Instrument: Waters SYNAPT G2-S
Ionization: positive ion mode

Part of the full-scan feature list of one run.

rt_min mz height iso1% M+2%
9.92 178.097 2.4e2 - -
9.92 284.331 2.2e2 - -
9.97 199.180 1.3e3 - -
9.97 136.022 6.0e2 - -
9.97 148.112 5.5e2 - -
9.97 303.104 5.0e2 - -
9.97 151.098 5.0e2 - -
9.97 104.071 4.4e2 - -
9.97 343.132 4.0e2 - -
9.97 166.085 3.6e2 - -
9.97 558.093 3.3e2 - -
9.97 201.110 2.9e2 - -
9.97 609.260 2.8e2 - -
9.97 389.247 2.5e2 - -
9.97 608.783 2.3e2 - -
10.03 164.119 9.1e2 - -
10.03 118.087 7.7e2 - -
10.03 230.144 7.1e2 - -
10.03 150.091 3.2e2 - -
10.03 122.072 3.1e2 - -
10.03 370.868 2.5e2 - -
10.11 247.167 5.8e2 - -
10.11 377.211 4.6e2 - -
10.11 489.193 4.4e2 - -
10.11 481.294 4.3e2 - -
10.11 420.884 4.2e2 - -
10.11 831.681 3.8e2 - -
10.11 549.193 3.6e2 - -
10.11 705.127 3.6e2 - -
10.11 192.113 3.4e2 - -
10.11 258.279 3.4e2 - -
10.11 461.141 3.2e2 - -
10.11 406.175 2.7e2 - -
10.11 359.207 2.0e2 - -
10.11 404.823 1.8e2 - -
10.17 284.294 7.9e2 - -
10.17 239.089 6.1e2 - -
10.17 240.004 5.4e2 - -
10.17 234.894 4.9e2 - -
10.17 187.145 4.2e2 - -
10.17 274.097 3.5e2 - -
10.17 179.130 3.4e2 - -
10.17 817.671 3.4e2 - -
10.17 164.128 3.2e2 - -
10.17 152.083 3.1e2 - -
10.17 221.164 2.9e2 - -
10.17 724.777 2.8e2 - -
10.17 488.777 2.2e2 - -
10.25 261.109 1.1e3 - -
10.25 213.146 9.9e2 - -
10.25 243.120 8.2e2 - -
10.25 436.858 5.6e2 - -
10.25 135.092 4.6e2 - -
10.25 157.084 4.0e2 - -
10.25 167.079 3.8e2 - -
10.25 134.097 3.4e2 - -
10.25 259.151 3.3e2 - -
10.25 241.175 3.0e2 - -
10.25 222.850 2.8e2 - -
10.30 383.314 1.2e3 - -
10.30 427.337 6.9e2 - -
10.30 151.123 6.0e2 - -
10.30 139.123 5.6e2 - -
10.30 187.094 5.3e2 - -
10.30 294.938 4.2e2 - -
10.30 734.808 4.1e2 - -
10.30 166.110 3.0e2 - -
10.30 313.199 2.4e2 - -
10.38 158.097 8.4e2 - -
10.38 331.209 6.2e2 - -
10.38 498.901 4.8e2 - -
10.38 352.810 4.7e2 - -
10.38 163.123 4.2e2 - -
10.38 391.156 2.8e2 - -
10.38 341.269 2.5e2 - -
10.38 171.064 2.3e2 - -
10.44 174.128 9.5e2 - -
10.44 231.121 4.8e2 - -
10.44 401.142 4.8e2 - -
10.44 362.151 4.2e2 - -
10.44 285.131 4.1e2 - -
10.44 126.088 3.4e2 - -
10.44 435.166 3.2e2 - -
10.44 493.224 2.0e2 - -
10.44 164.082 1.9e2 - -
10.50 338.283 1.9e3 35 -
10.50 524.358 1.7e3 - -
10.50 452.832 4.8e2 - -
10.50 509.197 4.0e2 - -
10.50 137.072 3.7e2 - -
10.50 190.109 3.6e2 - -
10.50 831.690 3.4e2 - -
10.50 426.821 2.9e2 - -
10.50 182.191 2.4e2 - -
10.50 454.828 2.3e2 - -
10.50 172.153 2.1e2 - -
10.58 582.861 8.5e2 - -
10.58 125.071 6.6e2 - -
10.58 650.846 5.0e2 - -
10.58 180.113 5.0e2 - -
10.58 818.667 4.8e2 - -
10.58 342.855 3.6e2 - -
10.58 302.078 3.6e2 - -
10.58 834.735 2.9e2 - -
10.58 553.224 2.5e2 - -
10.58 373.123 2.3e2 - -
10.58 536.161 2.2e2 - -
10.63 514.871 5.8e2 - -
10.63 304.299 4.5e2 - -
10.63 201.114 3.3e2 - -
10.63 562.796 2.8e2 - -
10.63 160.087 2.8e2 - -
10.63 653.278 2.5e2 - -
10.63 168.138 2.2e2 - -
10.63 269.138 1.7e2 - -
10.71 230.143 9.2e2 - -
10.71 139.988 7.9e2 - -
10.71 166.098 6.6e2 - -
10.71 165.102 5.8e2 - -
10.71 245.136 4.7e2 - -
10.71 133.077 4.2e2 - -
10.71 257.099 3.5e2 - -
10.71 559.089 2.0e2 - -
10.77 162.103 8.6e2 - -
10.77 110.072 6.8e2 - -
10.77 289.125 6.2e2 - -
10.77 292.072 5.1e2 - -
10.77 259.115 4.4e2 - -
10.77 421.233 4.1e2 - -
10.77 386.842 2.7e2 - -
10.77 604.780 2.4e2 - -
10.85 638.213 1.9e3 65 -
10.85 613.180 1.4e3 - -
10.85 261.131 1.0e3 - -
10.85 368.870 8.1e2 - -
10.85 152.118 6.6e2 - -
10.85 350.262 4.5e2 - -
10.85 190.134 4.1e2 - -
10.85 179.118 3.2e2 - -
10.85 367.151 3.0e2 - -
10.85 217.145 2.9e2 - -
10.85 402.815 1.8e2 - -
10.91 301.162 7.5e2 - -
10.91 734.808 5.9e2 - -
10.91 318.125 4.5e2 - -
10.91 168.113 3.3e2 - -
10.91 786.815 2.3e2 - -
10.91 792.767 2.2e2 - -
10.91 182.130 2.2e2 - -
10.91 345.188 2.0e2 - -
10.91 121.077 1.9e2 - -
10.91 803.655 1.7e2 - -
10.96 582.398 6.7e2 - -
10.96 165.139 4.3e2 - -
10.96 124.076 3.7e2 - -
10.96 190.097 3.6e2 - -
10.96 166.108 3.5e2 - -
10.96 178.098 2.6e2 - -
10.96 192.150 2.2e2 - -
10.96 674.766 2.0e2 - -
11.04 125.108 1.9e3 - -
11.04 614.814 6.1e2 - -
11.04 174.103 3.7e2 - -
11.04 366.240 3.0e2 - -
11.04 188.118 3.0e2 - -
11.04 139.915 2.4e2 - -
11.04 343.172 2.3e2 - -
11.10 333.094 1.2e3 - -
11.10 257.136 1.2e3 - -
11.10 355.279 4.9e2 - -
11.10 175.133 4.4e2 - -
11.10 153.113 3.7e2 - -
11.10 356.192 2.4e2 - -
11.18 109.076 8.9e2 - -
11.18 203.129 3.5e2 - -
11.18 250.179 2.9e2 - -
11.18 251.126 2.6e2 - -
11.18 259.080 2.4e2 - -
11.18 267.097 2.4e2 - -
11.18 166.951 1.9e2 - -
11.18 623.286 1.9e2 - -
11.18 231.099 1.8e2 - -
11.24 189.115 4.9e2 - -
11.24 191.130 3.8e2 - -
11.24 493.224 2.9e2 - -
11.24 327.381 2.9e2 - -
11.24 653.288 2.3e2 - -
11.24 126.078 2.1e2 - -
11.24 768.754 1.7e2 - -
11.31 273.167 2.0e3 - -
11.31 808.741 3.5e2 - -
11.31 154.098 3.4e2 - -
11.31 558.096 2.8e2 - -
11.31 220.144 2.4e2 - -
11.31 847.699 2.3e2 - -
11.31 169.135 2.0e2 - -
11.31 172.153 1.7e2 - -
11.37 357.148 8.5e2 - -
11.37 277.104 4.0e2 - -
11.37 400.818 3.9e2 - -
11.37 724.779 3.0e2 - -
11.37 705.129 2.7e2 - -
11.37 156.081 2.5e2 - -
11.37 232.143 2.0e2 - -
11.37 208.145 1.8e2 - -
11.43 382.316 6.9e2 - -
11.43 381.109 6.0e2 - -
11.43 389.094 4.8e2 - -
11.43 385.292 2.3e2 - -
11.43 155.119 2.1e2 - -
11.51 271.188 7.6e2 - -
11.51 333.152 5.4e2 - -
11.51 178.134 4.9e2 - -
11.51 167.119 4.2e2 - -
11.51 193.133 4.2e2 - -
11.51 199.095 2.8e2 - -
11.51 639.259 2.8e2 - -
11.51 438.855 2.4e2 - -
11.51 425.132 2.2e2 - -
11.51 172.103 1.6e2 - -
11.56 179.064 1.2e3 - -
11.56 122.097 1.1e3 - -
11.56 174.129 9.2e2 - -
11.56 373.120 7.6e2 - -
11.56 834.742 3.6e2 - -
11.56 157.085 3.6e2 - -
11.56 287.147 3.5e2 - -
11.56 400.216 2.9e2 - -
11.56 141.066 2.4e2 - -
11.56 294.939 2.3e2 - -
11.56 184.111 2.2e2 - -
11.56 815.704 2.1e2 - -
11.64 326.378 8.2e2 - -
11.64 376.218 5.7e2 - -
11.64 280.097 4.4e2 - -
11.64 454.828 3.6e2 - -
11.64 167.090 3.2e2 - -
11.64 179.130 2.4e2 - -
11.64 646.760 2.3e2 - -
11.64 313.235 2.0e2 - -
11.64 121.076 1.9e2 - -
11.70 137.108 1.0e3 - -
11.70 218.108 5.7e2 - -
11.70 750.779 5.2e2 - -
11.70 494.808 4.3e2 - -
11.70 180.115 4.0e2 - -
11.70 166.134 3.0e2 - -
11.70 241.177 2.7e2 - -
11.70 164.144 2.5e2 - -
11.70 334.097 2.1e2 - -
11.70 488.269 1.6e2 - -
11.78 271.152 8.0e2 - -
11.78 260.898 6.7e2 - -
11.78 845.695 5.1e2 - -
11.78 136.048 3.7e2 - -
11.78 206.129 3.2e2 - -
11.78 134.097 3.1e2 - -
11.78 786.819 2.9e2 - -
11.78 801.689 2.7e2 - -
11.78 470.804 2.4e2 - -
11.78 380.899 2.1e2 - -
11.78 192.175 1.7e2 - -
11.78 317.047 1.6e2 - -
11.84 610.183 6.2e2 - -
11.84 758.218 5.5e2 - -
11.84 802.798 4.3e2 - -
11.84 245.115 2.9e2 - -
11.84 165.048 2.8e2 - -
11.84 189.052 2.7e2 - -
11.84 684.199 1.7e2 - -
11.89 779.147 1.1e3 52 69
11.89 305.156 3.9e2 - -
11.89 504.847 2.2e2 - -
11.89 343.170 2.1e2 - -
11.89 293.171 1.8e2 - -
11.97 148.088 9.4e2 - -
11.97 150.103 9.2e2 - -
11.97 243.120 7.9e2 - -
11.97 139.088 3.8e2 - -
11.97 750.793 3.4e2 - -
11.97 329.231 3.4e2 - -
11.97 301.142 3.0e2 - -
11.97 565.235 2.6e2 - -
11.97 509.203 2.4e2 - -
11.97 202.133 2.1e2 - -
11.97 327.229 1.8e2 - -
12.03 139.124 7.6e2 - -
12.03 147.092 6.3e2 - -
12.03 766.759 6.2e2 - -
12.03 161.108 4.5e2 - -
12.03 557.089 4.2e2 - -
12.03 355.281 3.8e2 - -
12.03 598.825 3.4e2 - -
12.03 201.109 3.2e2 - -
12.03 362.149 3.1e2 - -
12.03 631.112 3.0e2 - -
12.03 349.183 2.9e2 - -
12.03 606.781 2.9e2 - -
12.03 221.162 2.7e2 - -
12.03 401.142 2.6e2 - -
12.03 377.216 2.6e2 - -
12.03 391.157 2.2e2 - -
12.03 683.289 2.0e2 - -
12.03 417.114 1.9e2 - -
12.11 734.813 7.5e2 - -
12.11 126.111 4.3e2 - -
12.11 430.243 3.7e2 - -
12.11 810.742 2.8e2 - -
12.11 289.154 2.8e2 - -
12.11 182.191 2.4e2 - -
12.16 215.090 6.3e2 - -
12.16 845.697 6.1e2 - -
12.16 274.170 4.4e2 - -
12.16 373.120 4.2e2 - -
12.16 803.648 3.0e2 - -
12.16 274.099 2.9e2 - -
12.16 843.684 2.8e2 - -
12.16 294.939 2.7e2 - -
12.16 337.234 2.5e2 - -
12.16 829.722 2.4e2 - -
12.16 359.202 2.4e2 - -
12.16 376.259 2.2e2 - -
12.16 166.085 2.2e2 - -
12.16 661.273 2.1e2 - -
12.24 220.111 5.4e2 - -
12.24 818.759 4.0e2 - -
12.24 177.138 2.0e2 - -
12.24 136.076 2.0e2 - -
12.24 208.109 1.9e2 - -
12.30 139.087 6.6e2 - -
12.30 398.238 2.8e2 - -
12.30 345.186 2.8e2 - -
12.30 159.093 2.4e2 - -
12.30 183.093 2.3e2 - -
12.30 221.076 2.1e2 - -
12.30 192.150 1.8e2 - -
12.30 200.119 1.7e2 - -
12.36 831.678 6.3e2 - -
12.36 550.628 3.5e2 - -
12.36 719.518 3.3e2 - -
12.36 335.129 3.1e2 - -
12.36 174.090 2.5e2 - -
12.36 128.144 2.0e2 - -
12.44 802.792 3.7e2 - -
12.44 305.100 3.0e2 - -
12.44 126.088 3.0e2 - -
12.44 414.267 2.9e2 - -
12.44 122.072 2.7e2 - -
12.44 181.095 2.7e2 - -
12.44 175.123 2.6e2 - -
12.44 177.103 2.2e2 - -
12.44 684.793 2.1e2 - -
12.49 110.072 9.1e2 - -
12.49 136.087 6.3e2 - -
12.49 236.166 5.8e2 - -
12.49 244.924 4.8e2 - -
12.49 354.280 3.6e2 - -
12.49 190.108 3.3e2 - -
12.49 114.092 2.7e2 - -
12.49 317.050 2.5e2 - -
12.49 100.077 2.4e2 - -
12.49 761.558 2.3e2 - -
12.49 705.128 1.6e2 - -
12.49 826.711 1.5e2 - -
12.57 289.068 7.6e2 - -
12.57 342.861 5.6e2 - -
12.57 761.568 5.4e2 46 -
12.57 494.816 2.8e2 - -
12.57 700.768 2.5e2 - -
12.63 204.124 5.0e2 - -
12.63 178.134 4.5e2 - -
12.63 226.160 4.3e2 - -
12.63 258.279 3.3e2 - -
12.63 452.835 3.2e2 - -
12.63 373.219 3.2e2 - -
12.63 141.984 2.9e2 - -
12.63 302.079 2.9e2 - -
12.63 430.384 2.8e2 - -
12.63 353.210 2.8e2 - -
12.63 113.071 2.8e2 - -
12.63 400.216 2.6e2 - -
12.63 301.141 2.5e2 - -
12.63 189.139 2.3e2 - -
12.63 104.960 2.0e2 - -
12.63 251.044 1.8e2 - -
12.71 834.737 4.9e2 - -
12.71 499.151 3.9e2 - -
12.71 817.653 3.7e2 - -
12.71 316.181 3.4e2 - -
12.71 494.802 2.7e2 - -
12.71 200.864 2.3e2 - -
12.71 120.081 2.3e2 - -
12.71 168.138 2.3e2 - -
12.71 126.067 2.1e2 - -
12.71 155.119 2.1e2 - -
12.71 132.081 1.9e2 - -
12.77 375.214 1.9e3 - -
12.77 158.097 8.7e2 - -
12.77 233.078 8.0e2 - -
12.77 164.119 7.3e2 - -
